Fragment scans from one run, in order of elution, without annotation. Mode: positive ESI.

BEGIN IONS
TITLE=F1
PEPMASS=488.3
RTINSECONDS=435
176.1 4
177.0 17
195.0 4
196.0 4
232.5 4
272.9 4
330.1 4
365.3 5
368.9 4
391.8 4
427.3 12
428.3 5
431.8 4
439.9 5
445.3 49
446.3 13
462.2 4
488.3 100
END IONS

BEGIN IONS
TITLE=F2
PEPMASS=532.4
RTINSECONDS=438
104.1 5
106.1 4
147.0 6
164.0 4
181.0 5
184.1 6
352.9 4
353.3 4
399.7 5
400.2 4
473.2 4
473.3 28
474.3 7
475.3 5
476.1 4
491.2 5
507.3 4
532.4 100
END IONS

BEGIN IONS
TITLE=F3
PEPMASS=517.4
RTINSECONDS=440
104.1 7
121.1 7
155.0 6
171.5 6
279.2 6
318.7 6
342.9 10
353.3 7
359.7 6
385.8 8
393.6 7
395.2 7
445.3 6
467.4 6
501.3 6
515.3 7
515.4 7
517.4 100
END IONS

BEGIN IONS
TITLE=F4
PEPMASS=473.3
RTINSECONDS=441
135.0 6
167.4 6
204.9 5
222.1 7
224.9 7
271.0 7
280.2 5
298.2 5
300.0 6
301.2 5
320.3 6
343.2 5
349.0 5
418.5 6
450.2 5
451.3 6
473.3 100
473.7 7
END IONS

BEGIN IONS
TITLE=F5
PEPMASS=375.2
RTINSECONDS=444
187.1 4
194.2 3
221.9 4
263.1 3
268.8 4
277.2 4
279.2 4
288.9 4
292.1 4
292.1 3
292.7 3
336.9 3
372.7 4
373.1 3
373.2 2
375.3 100
END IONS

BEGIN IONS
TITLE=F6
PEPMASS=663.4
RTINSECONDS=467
129.0 5
159.0 5
221.0 6
260.1 4
263.1 10
405.3 5
564.2 6
607.1 4
632.2 4
657.2 5
659.5 4
663.4 3
663.5 100
END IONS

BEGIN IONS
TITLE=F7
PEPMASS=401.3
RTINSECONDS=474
137.0 4
240.9 4
258.9 3
275.9 3
295.7 3
315.1 4
332.0 3
335.3 3
338.2 3
355.1 3
398.2 3
399.3 26
399.4 4
401.2 3
401.3 100
END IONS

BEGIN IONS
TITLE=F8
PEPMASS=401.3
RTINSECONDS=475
181.1 5
281.0 4
291.0 4
300.3 4
319.8 5
331.9 4
337.9 4
363.1 4
379.2 5
399.3 12
401.3 100
END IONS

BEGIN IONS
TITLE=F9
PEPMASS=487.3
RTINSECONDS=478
67.1 6
159.0 8
194.9 6
221.2 7
315.2 7
318.2 9
412.3 6
429.3 7
443.8 7
466.8 6
484.8 7
485.3 6
485.8 6
487.4 100
END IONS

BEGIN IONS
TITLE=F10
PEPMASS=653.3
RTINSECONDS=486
181.1 3
185.1 5
213.1 4
236.1 4
263.1 4
277.2 3
324.2 5
357.1 3
392.3 4
448.9 4
482.2 4
531.3 4
540.8 3
593.3 4
649.1 3
650.3 3
651.8 4
653.3 100
END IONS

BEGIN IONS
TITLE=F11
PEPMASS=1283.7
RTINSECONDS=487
575.3 4
576.3 4
609.4 3
635.3 4
636.3 5
653.3 100
654.3 53
655.4 14
656.3 4
1283.7 5
END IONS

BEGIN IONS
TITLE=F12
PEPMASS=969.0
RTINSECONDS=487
288.9 7
337.1 8
337.2 8
338.2 7
339.2 11
343.2 8
430.9 9
576.8 7
651.3 7
651.9 9
652.3 9
653.3 100
653.8 47
654.3 47
654.9 13
655.3 7
872.7 8
969.0 17
END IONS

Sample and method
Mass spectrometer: maXis
Study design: Coral and turf algae samples analysed by mass spectrometry and deposited in GNPS.
Method: injection volume 10 uL
Title: Coral Turf Algae Samples
